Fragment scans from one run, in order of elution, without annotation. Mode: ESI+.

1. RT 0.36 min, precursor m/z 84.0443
strong (>30%): 84.0445
weak (<5%): 82.0652

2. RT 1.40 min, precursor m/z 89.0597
strong (>30%): 87.0042 89.0597

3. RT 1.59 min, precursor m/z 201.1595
strong (>30%): 143.1178 201.1572
medium (5-30%): 100.1119 98.0963 140.1432 126.0912 83.0856 157.1698
weak (<5%): 184.1313 100.0755

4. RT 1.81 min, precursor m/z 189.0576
strong (>30%): 165.0213
medium (5-30%): 99.0440
weak (<5%): 96.9951 86.0600

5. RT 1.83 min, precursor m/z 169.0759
strong (>30%): 169.0759
weak (<5%): 152.1070 110.0600 96.0443 124.0757 123.0803 99.0913 152.0706 127.0865

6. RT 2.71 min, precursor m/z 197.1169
strong (>30%): 151.1116 123.1167 179.1062 113.0596
medium (5-30%): 109.1011 109.0646 81.0700 95.0854 169.1216 107.0855

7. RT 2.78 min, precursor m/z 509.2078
strong (>30%): 509.2077
medium (5-30%): 435.1712 275.0976 417.1606 294.0796
weak (<5%): 120.0805 217.1333 263.0977 245.1278 197.1281

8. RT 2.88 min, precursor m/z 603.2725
strong (>30%): 603.2724
medium (5-30%): 357.1628 517.2359 425.1888 239.1363 269.0989 417.2204
weak (<5%): 339.1527 201.0730 301.1365

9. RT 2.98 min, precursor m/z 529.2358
strong (>30%): 529.2358
medium (5-30%): 343.1837 443.1996 201.0730 369.1626
weak (<5%): 143.0701 425.1893 351.1523 325.1724 86.0965

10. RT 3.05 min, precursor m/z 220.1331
strong (>30%): 105.0698 202.1224 220.1308 113.0596 134.0963
medium (5-30%): 202.0860 114.0630 85.0649 161.0959 91.0541

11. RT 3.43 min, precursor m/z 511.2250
strong (>30%): 511.2255 425.1889
medium (5-30%): 369.1628 325.1727 239.1362 143.0701 339.1523
weak (<5%): 265.1153 139.1203 87.0439

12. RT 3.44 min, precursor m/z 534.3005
strong (>30%): 143.0702 311.1594
medium (5-30%): 243.1337 471.2332 87.0440 113.0596 161.0807 403.2072
weak (<5%): 143.1177

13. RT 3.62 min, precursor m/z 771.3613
strong (>30%): 771.3625
medium (5-30%): 425.1888 685.3260 493.2148 143.0701 283.1258 407.1786 307.1619 357.1628 369.1625

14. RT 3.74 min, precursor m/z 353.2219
strong (>30%): 235.1804 353.2252 100.1120 218.1539 246.1486
medium (5-30%): 91.0542 164.1069 113.0596 146.0962 120.0807

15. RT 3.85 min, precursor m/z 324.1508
strong (>30%): 279.0928
medium (5-30%): 324.1483 195.0760 113.0594 219.0569 143.1068
weak (<5%): 205.0607 98.0599 91.0543 105.0331

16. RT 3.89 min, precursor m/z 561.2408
strong (>30%): 561.2412 425.1889
medium (5-30%): 475.2045 283.1257 91.0541 301.1360
weak (<5%): 261.1116 257.1466 333.1415 93.0545

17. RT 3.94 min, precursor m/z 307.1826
strong (>30%): 113.0596 114.0629 115.0641 116.0671

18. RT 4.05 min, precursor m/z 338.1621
strong (>30%): 113.0596
medium (5-30%): 147.0274 147.0469 114.0630 115.0642 145.0318

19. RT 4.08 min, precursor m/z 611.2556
strong (>30%): 611.2567 475.2045 239.1362
medium (5-30%): 339.1523 419.1783 375.1885 91.0541
weak (<5%): 193.0857 265.1153 139.1204

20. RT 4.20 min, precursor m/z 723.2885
strong (>30%): 723.2896 135.0802
medium (5-30%): 209.1170 173.0959 103.0211 303.1289 107.0490
weak (<5%): 335.1013 161.0959

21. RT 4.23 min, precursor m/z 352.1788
strong (>30%): 143.0700 277.1427
medium (5-30%): 113.0595 161.0628

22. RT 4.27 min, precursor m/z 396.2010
strong (>30%): 369.0232 154.0776
medium (5-30%): 274.9810 353.0282 214.9449 272.9652 113.0595 196.9342

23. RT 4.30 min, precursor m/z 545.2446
strong (>30%): 409.1942 353.1205 323.1573 459.2094 223.1417 91.0541 151.0753
medium (5-30%): 369.1631 325.1728 143.0702

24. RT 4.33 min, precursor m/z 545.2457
strong (>30%): 545.2399 409.1941
medium (5-30%): 151.0753 353.1205 91.0542 369.1627 459.2097 323.1572 113.0596 325.1732

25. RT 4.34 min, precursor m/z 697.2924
strong (>30%): 697.2936 239.1364
medium (5-30%): 561.2414 339.1525 475.2048 91.0541 593.2460 419.1784 265.1152 505.2155

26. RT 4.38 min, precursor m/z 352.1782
strong (>30%): 113.0595 161.0629
medium (5-30%): 89.0419

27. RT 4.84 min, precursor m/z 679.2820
strong (>30%): 679.2830 543.2303 407.1782 91.0541
medium (5-30%): 307.1618 457.1935 357.1779 265.1151 239.1362 593.2456

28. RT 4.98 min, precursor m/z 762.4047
strong (>30%): 113.0595 209.1169
medium (5-30%): 135.0801 123.0802 173.0958 191.1063 95.0853 151.0752 143.0701
weak (<5%): 213.1117

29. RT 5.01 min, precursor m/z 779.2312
strong (>30%): 369.0232 779.2285
medium (5-30%): 143.0702 154.0776 274.9809
weak (<5%): 135.0803 113.0595 197.9421 191.1065 214.9451

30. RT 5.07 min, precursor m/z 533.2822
strong (>30%): 143.0701 144.0734 173.0959 145.0857 135.0802 174.0992
medium (5-30%): 209.1169 145.0748 210.1203 136.0836

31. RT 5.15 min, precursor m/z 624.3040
strong (>30%): 113.0596
medium (5-30%): 143.0524 171.0473 215.0734 361.1676
weak (<5%): 433.1886 115.0574

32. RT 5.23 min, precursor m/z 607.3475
strong (>30%): 113.0595 114.0629
medium (5-30%): 169.1222 115.0640 170.1255
weak (<5%): 123.0802 416.2351

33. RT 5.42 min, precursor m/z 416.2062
strong (>30%): 263.1276 91.0542 164.0164
medium (5-30%): 311.1272 113.0595 416.2114
weak (<5%): 119.0855 262.1151 261.1109 92.0575

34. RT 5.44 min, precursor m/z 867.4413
strong (>30%): 261.1118 91.0542 143.1178
medium (5-30%): 311.2070 421.2328 143.0703 311.1602 113.0597
weak (<5%): 126.0913 361.1758

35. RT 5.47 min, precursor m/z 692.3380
strong (>30%): 211.0963 261.1117 91.0541
medium (5-30%): 143.0702 311.1593 589.2755
weak (<5%): 87.0440 361.1755

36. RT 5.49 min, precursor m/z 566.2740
strong (>30%): 143.0701 105.0334 179.0700 173.0959
medium (5-30%): 109.0646 333.2166 277.1541 135.0438 143.1176 313.1425

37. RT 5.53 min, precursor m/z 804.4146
strong (>30%): 113.0595 173.0959 143.0701
medium (5-30%): 209.1169 135.0802 115.0751 191.1063 259.1324
weak (<5%): 277.1428 305.1526

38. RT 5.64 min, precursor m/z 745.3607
strong (>30%): 262.1150 91.0541 261.1117 263.1173 92.0574
medium (5-30%): 264.1198 113.0595 143.0701 592.2875
weak (<5%): 191.1064

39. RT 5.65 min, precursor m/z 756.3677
strong (>30%): 261.1117 91.0541 275.1272
medium (5-30%): 361.1755 193.0857 311.1592 143.0702
weak (<5%): 603.2910 325.1751

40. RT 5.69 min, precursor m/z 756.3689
strong (>30%): 261.1118 275.1273 91.0542
medium (5-30%): 361.1756 603.2905 143.0702 311.1594 193.0857
weak (<5%): 325.1755 83.0492

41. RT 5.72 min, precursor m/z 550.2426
strong (>30%): 91.0541 261.1116
medium (5-30%): 311.1270

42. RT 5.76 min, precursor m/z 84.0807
strong (>30%): 84.0809
weak (<5%): 78.1041

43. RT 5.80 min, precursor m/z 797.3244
strong (>30%): 797.3245 91.0542 661.2725
medium (5-30%): 357.1782 525.2205 575.2354 307.1619 383.1571 487.2047 261.1119

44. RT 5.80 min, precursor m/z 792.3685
strong (>30%): 91.0542 261.1118 311.1272
medium (5-30%): 361.1757
weak (<5%): 193.0858 639.2886 143.0702

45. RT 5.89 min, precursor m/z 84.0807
strong (>30%): 84.0445 84.0809
medium (5-30%): 84.0555

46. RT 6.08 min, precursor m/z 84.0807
strong (>30%): 84.0444 84.0808
medium (5-30%): 84.0554
weak (<5%): 82.8148

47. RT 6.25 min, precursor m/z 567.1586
strong (>30%): 447.1384 255.0600 567.1597 135.0391
medium (5-30%): 193.0857 121.0283 139.0388 194.0890 375.0811 287.1245

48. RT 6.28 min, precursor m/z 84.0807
strong (>30%): 84.0808
weak (<5%): 75.9718

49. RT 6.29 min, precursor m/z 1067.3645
strong (>30%): 305.1350 425.1564 545.1772
medium (5-30%): 287.1244
weak (<5%): 233.0782 215.0676

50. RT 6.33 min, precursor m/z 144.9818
strong (>30%): 121.9660 100.1120
medium (5-30%): 103.9555 144.9819

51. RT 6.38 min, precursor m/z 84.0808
strong (>30%): 84.0808
weak (<5%): 80.2487

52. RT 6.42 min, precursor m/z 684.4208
strong (>30%): 261.1117 91.0541
medium (5-30%): 109.0647 333.2168 277.1541 531.3415
weak (<5%): 143.1178 193.0860 581.3572

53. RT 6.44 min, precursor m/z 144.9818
strong (>30%): 121.9660
medium (5-30%): 100.1119 103.9554 144.9819

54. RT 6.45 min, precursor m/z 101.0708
strong (>30%): 101.0709
weak (<5%): 79.9091 86.0425

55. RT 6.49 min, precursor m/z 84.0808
strong (>30%): 84.0808
weak (<5%): 75.3605

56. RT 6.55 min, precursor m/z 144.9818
strong (>30%): 121.9661
medium (5-30%): 100.1120 103.9554 144.9821

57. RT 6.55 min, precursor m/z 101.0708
strong (>30%): 101.0709
weak (<5%): 84.1170

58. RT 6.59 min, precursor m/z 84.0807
strong (>30%): 84.0808
weak (<5%): 75.0579

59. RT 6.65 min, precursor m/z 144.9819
strong (>30%): 121.9660
medium (5-30%): 100.1120 103.9555 144.9820

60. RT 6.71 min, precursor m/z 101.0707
strong (>30%): 101.0710
weak (<5%): 83.0685

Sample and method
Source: Homo sapiens
Acquired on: Q Exactive
Material: tooth powder
Clinical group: no disease reported
Extract: methanol-water (1:1)
Method: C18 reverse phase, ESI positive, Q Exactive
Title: phase2 1000 teeth
Tags: Teeth, Stains
Accession: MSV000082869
